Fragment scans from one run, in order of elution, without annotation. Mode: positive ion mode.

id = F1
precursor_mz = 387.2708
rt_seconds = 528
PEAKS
mz:80.9459 int:581
mz:184.8921 int:483
mz:300.8414 int:594
mz:317.9016 int:718
mz:341.8448 int:366
mz:345.2100 int:385
mz:346.1723 int:405
mz:385.2112 int:483
mz:385.2468 int:529
mz:385.2849 int:999

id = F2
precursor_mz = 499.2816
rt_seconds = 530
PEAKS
mz:208.9101 int:207
mz:226.9518 int:340
mz:240.9192 int:135
mz:284.8126 int:159
mz:307.0726 int:165
mz:390.8588 int:161
mz:484.7375 int:139
mz:490.8517 int:128
mz:497.3717 int:218
mz:499.2790 int:999

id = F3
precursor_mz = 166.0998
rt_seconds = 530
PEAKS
mz:124.0849 int:999

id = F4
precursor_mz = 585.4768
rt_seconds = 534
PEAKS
mz:80.9483 int:27
mz:248.8555 int:30
mz:266.1204 int:24
mz:331.2253 int:29
mz:498.7891 int:24
mz:530.7704 int:22
mz:538.7772 int:27
mz:582.3921 int:24
mz:583.4516 int:23
mz:585.4698 int:999

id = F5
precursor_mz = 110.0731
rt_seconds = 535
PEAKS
mz:92.9502 int:999

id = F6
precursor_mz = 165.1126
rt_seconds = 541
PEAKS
mz:124.0850 int:553
mz:147.0925 int:358
mz:148.0879 int:263
mz:163.0923 int:84
mz:165.1111 int:999

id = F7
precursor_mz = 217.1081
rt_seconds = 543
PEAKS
mz:140.9625 int:81
mz:143.0831 int:81
mz:200.0764 int:58
mz:200.1954 int:59
mz:200.9214 int:152
mz:217.1055 int:999

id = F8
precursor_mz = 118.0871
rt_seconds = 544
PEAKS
mz:118.0856 int:999

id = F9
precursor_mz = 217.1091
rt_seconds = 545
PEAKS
mz:80.9479 int:91
mz:217.1058 int:999

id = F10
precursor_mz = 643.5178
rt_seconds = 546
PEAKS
mz:215.1897 int:19
mz:232.8878 int:18
mz:283.2562 int:15
mz:284.2663 int:14
mz:306.8322 int:21
mz:311.2929 int:15
mz:325.2108 int:16
mz:326.8358 int:18
mz:382.8359 int:15
mz:643.5089 int:999

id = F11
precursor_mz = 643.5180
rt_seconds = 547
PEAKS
mz:99.0778 int:20
mz:435.9904 int:18
mz:547.3574 int:15
mz:578.7321 int:18
mz:579.0187 int:17
mz:592.8063 int:18
mz:640.5969 int:27
mz:641.5405 int:19
mz:641.5983 int:44
mz:643.5143 int:999

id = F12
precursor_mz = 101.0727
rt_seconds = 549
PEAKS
mz:100.9571 int:122
mz:101.0719 int:999
mz:101.1423 int:40

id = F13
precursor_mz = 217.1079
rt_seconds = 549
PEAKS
mz:176.0890 int:171
mz:215.1277 int:132
mz:217.1042 int:999

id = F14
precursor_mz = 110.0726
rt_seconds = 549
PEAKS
mz:109.0776 int:855
mz:110.0675 int:999

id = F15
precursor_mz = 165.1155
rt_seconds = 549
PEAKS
mz:121.0982 int:368
mz:124.0854 int:999
mz:139.0829 int:383

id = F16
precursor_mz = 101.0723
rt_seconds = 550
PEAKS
mz:101.0723 int:999
mz:101.1025 int:132

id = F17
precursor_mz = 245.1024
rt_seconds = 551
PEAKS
mz:152.1172 int:175
mz:226.9335 int:57
mz:243.2874 int:196
mz:245.1030 int:999

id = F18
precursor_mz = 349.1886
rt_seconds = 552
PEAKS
mz:133.1047 int:103
mz:157.0920 int:64
mz:198.1241 int:36
mz:306.1221 int:28
mz:331.1444 int:72
mz:349.1853 int:999

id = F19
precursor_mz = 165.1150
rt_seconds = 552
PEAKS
mz:80.9472 int:892
mz:109.0271 int:861
mz:124.0859 int:999

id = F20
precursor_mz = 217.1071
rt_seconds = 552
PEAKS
mz:90.9770 int:149
mz:217.1044 int:999

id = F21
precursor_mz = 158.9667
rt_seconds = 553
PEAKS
mz:90.9789 int:999

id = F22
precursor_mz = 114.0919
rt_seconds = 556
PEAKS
mz:98.0227 int:268
mz:114.0920 int:999

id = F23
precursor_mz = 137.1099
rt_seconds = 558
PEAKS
mz:136.0853 int:778
mz:136.1083 int:699
mz:137.1096 int:999

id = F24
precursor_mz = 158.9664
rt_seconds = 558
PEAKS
mz:90.9771 int:999

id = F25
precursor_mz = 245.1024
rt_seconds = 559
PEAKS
mz:108.9499 int:124
mz:134.0759 int:164
mz:162.0493 int:140
mz:162.0930 int:187
mz:215.1564 int:77
mz:216.1785 int:158
mz:245.1036 int:999

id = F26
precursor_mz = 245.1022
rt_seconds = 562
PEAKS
mz:84.9729 int:49
mz:158.9663 int:188
mz:184.8897 int:79
mz:243.1636 int:262
mz:245.1010 int:999

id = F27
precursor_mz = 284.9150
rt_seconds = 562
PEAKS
mz:80.9456 int:799
mz:83.0914 int:807
mz:90.9776 int:792
mz:188.0854 int:776
mz:216.9273 int:484
mz:240.9174 int:768
mz:241.2849 int:730
mz:244.0281 int:492
mz:266.1264 int:638
mz:283.2797 int:999

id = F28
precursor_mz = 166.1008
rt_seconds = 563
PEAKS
mz:124.0853 int:421
mz:166.1029 int:999

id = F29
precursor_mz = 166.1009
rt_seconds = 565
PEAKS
mz:124.0821 int:171
mz:166.0973 int:999

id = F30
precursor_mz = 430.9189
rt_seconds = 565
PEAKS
mz:176.0999 int:308
mz:226.9515 int:999
mz:256.8965 int:206
mz:294.9371 int:184
mz:295.2391 int:228
mz:300.8854 int:181
mz:301.8915 int:187
mz:428.4064 int:117
mz:429.3368 int:298

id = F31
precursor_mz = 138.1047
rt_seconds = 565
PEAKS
mz:97.0804 int:404
mz:102.9458 int:352
mz:121.0753 int:999

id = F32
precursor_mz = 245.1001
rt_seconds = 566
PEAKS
mz:135.0828 int:281
mz:187.1207 int:381
mz:207.0088 int:44
mz:216.0708 int:325
mz:216.7538 int:44
mz:245.0966 int:999

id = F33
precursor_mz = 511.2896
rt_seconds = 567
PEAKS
mz:142.9390 int:999
mz:160.9510 int:66
mz:240.9140 int:61
mz:283.1746 int:58
mz:304.9934 int:59
mz:386.2258 int:56
mz:469.3710 int:156
mz:470.3786 int:68
mz:509.5099 int:64
mz:511.2838 int:457

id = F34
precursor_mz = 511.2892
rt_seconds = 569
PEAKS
mz:142.9403 int:999
mz:142.9709 int:116
mz:160.9537 int:222
mz:316.9854 int:109
mz:392.0211 int:192
mz:398.8514 int:101
mz:422.8006 int:87
mz:431.8256 int:100
mz:469.3835 int:79
mz:470.3805 int:100

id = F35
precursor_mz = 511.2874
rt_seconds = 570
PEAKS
mz:142.9386 int:999
mz:160.9527 int:410
mz:183.9603 int:216
mz:228.9297 int:298
mz:330.8921 int:241
mz:333.1819 int:251
mz:462.7476 int:284
mz:470.3708 int:277
mz:489.8251 int:266
mz:508.9469 int:349

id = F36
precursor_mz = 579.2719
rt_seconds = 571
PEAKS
mz:142.9388 int:272
mz:164.9225 int:831
mz:240.9185 int:395
mz:301.8830 int:283
mz:322.2657 int:259
mz:372.1899 int:276
mz:409.2369 int:426
mz:470.8232 int:307
mz:527.9578 int:342
mz:577.5024 int:999

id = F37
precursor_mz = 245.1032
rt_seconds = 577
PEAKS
mz:90.9783 int:313
mz:90.9874 int:300
mz:107.9680 int:428
mz:181.1735 int:64
mz:245.1028 int:999

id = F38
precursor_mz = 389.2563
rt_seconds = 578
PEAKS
mz:184.8896 int:363
mz:256.0633 int:391
mz:320.8636 int:273
mz:321.1507 int:339
mz:372.2317 int:311
mz:380.4256 int:94
mz:387.2415 int:664
mz:389.2510 int:999

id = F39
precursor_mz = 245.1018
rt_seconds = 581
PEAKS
mz:107.9649 int:565
mz:137.0707 int:55
mz:165.1162 int:230
mz:227.2032 int:261
mz:245.0992 int:999

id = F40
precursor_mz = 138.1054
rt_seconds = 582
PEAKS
mz:80.9480 int:552
mz:110.0694 int:853
mz:138.1051 int:999

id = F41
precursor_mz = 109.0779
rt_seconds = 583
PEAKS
mz:108.0850 int:186
mz:109.0770 int:999

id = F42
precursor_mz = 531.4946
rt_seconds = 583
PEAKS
mz:158.9645 int:439
mz:226.9544 int:999
mz:294.9366 int:508
mz:322.8703 int:417
mz:327.1076 int:302
mz:345.1238 int:480
mz:439.7800 int:474
mz:463.2046 int:331
mz:528.4800 int:559
mz:529.4012 int:713

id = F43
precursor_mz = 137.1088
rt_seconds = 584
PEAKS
mz:119.5302 int:116
mz:137.1057 int:999

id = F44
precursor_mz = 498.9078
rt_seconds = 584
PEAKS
mz:217.0799 int:299
mz:226.9506 int:999
mz:322.8604 int:237
mz:322.8906 int:221
mz:340.9672 int:271
mz:360.7864 int:265
mz:366.9544 int:221
mz:368.8675 int:327
mz:390.8509 int:299
mz:420.8417 int:212

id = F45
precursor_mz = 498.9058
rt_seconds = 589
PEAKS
mz:90.9826 int:332
mz:111.0884 int:274
mz:158.9655 int:356
mz:174.9505 int:342
mz:226.9532 int:999
mz:300.8813 int:423
mz:302.8809 int:315
mz:362.9225 int:250
mz:368.8734 int:315
mz:451.7559 int:254

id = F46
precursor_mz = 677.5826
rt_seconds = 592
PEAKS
mz:80.9476 int:98
mz:314.1919 int:86
mz:390.8433 int:78
mz:491.7937 int:58
mz:516.3427 int:67
mz:550.8867 int:75
mz:561.4371 int:68
mz:570.7377 int:64
mz:575.1452 int:98
mz:677.5740 int:999

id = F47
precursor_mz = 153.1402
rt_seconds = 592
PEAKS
mz:111.0535 int:249
mz:153.1403 int:999

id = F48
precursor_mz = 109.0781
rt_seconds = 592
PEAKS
mz:108.0872 int:247
mz:109.0797 int:999

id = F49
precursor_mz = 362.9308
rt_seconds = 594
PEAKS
mz:91.9857 int:191
mz:121.1024 int:156
mz:158.9642 int:369
mz:175.0702 int:183
mz:226.9497 int:999
mz:227.9530 int:165
mz:278.9034 int:126
mz:294.9398 int:220
mz:300.8842 int:147
mz:361.2209 int:132

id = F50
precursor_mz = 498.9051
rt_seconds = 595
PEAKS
mz:158.9627 int:239
mz:195.0886 int:186
mz:226.9534 int:999
mz:251.0768 int:182
mz:282.8688 int:167
mz:294.9411 int:256
mz:300.8844 int:400
mz:322.8675 int:363
mz:368.8851 int:184
mz:390.8611 int:175

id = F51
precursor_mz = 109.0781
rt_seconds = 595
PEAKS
mz:108.0798 int:159
mz:108.1033 int:71
mz:109.0785 int:999

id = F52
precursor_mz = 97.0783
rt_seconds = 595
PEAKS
mz:97.0782 int:999

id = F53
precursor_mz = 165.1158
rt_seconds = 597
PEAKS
mz:83.0582 int:710
mz:95.0593 int:999
mz:107.0531 int:272
mz:109.0773 int:685
mz:124.0861 int:429
mz:125.1170 int:727
mz:147.0903 int:834
mz:148.0887 int:520
mz:149.0814 int:834

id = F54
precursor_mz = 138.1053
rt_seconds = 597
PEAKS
mz:120.0543 int:18
mz:138.1030 int:999

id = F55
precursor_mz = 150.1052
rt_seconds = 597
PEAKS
mz:91.0528 int:95
mz:92.0532 int:106
mz:110.0605 int:97
mz:110.0818 int:18
mz:118.9658 int:28
mz:123.0938 int:178
mz:134.8665 int:45
mz:150.1029 int:999

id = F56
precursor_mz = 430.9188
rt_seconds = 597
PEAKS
mz:90.9691 int:57
mz:158.9648 int:292
mz:226.9528 int:999
mz:270.8688 int:37
mz:292.9122 int:54
mz:294.9441 int:102
mz:296.9142 int:42
mz:350.0368 int:50
mz:362.9225 int:90
mz:419.8751 int:50

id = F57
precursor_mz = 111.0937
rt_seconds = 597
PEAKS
mz:88.0223 int:116
mz:92.9503 int:59
mz:111.0923 int:999

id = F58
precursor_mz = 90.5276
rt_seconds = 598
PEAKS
mz:79.0183 int:451
mz:81.5197 int:222
mz:84.4553 int:209
mz:88.0057 int:209
mz:88.0253 int:999
mz:88.1742 int:92

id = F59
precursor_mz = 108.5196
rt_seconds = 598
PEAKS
mz:89.9626 int:999
mz:89.9877 int:313
mz:90.9511 int:298
mz:97.0013 int:325
mz:97.9895 int:238
mz:99.9848 int:190
mz:100.0183 int:352
mz:103.1060 int:57

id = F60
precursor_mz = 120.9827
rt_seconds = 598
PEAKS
mz:84.9601 int:999
mz:102.9709 int:588
mz:120.9813 int:452

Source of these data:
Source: Homo sapiens
Instrument: maXis
This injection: extract: ethanol-water 1:1; material: facial skin swab; method: C18 reverse phase, ESI positive, maXis; clinical group: healthy
Study: Shiseido skin samples
Tags: skin, beauty products
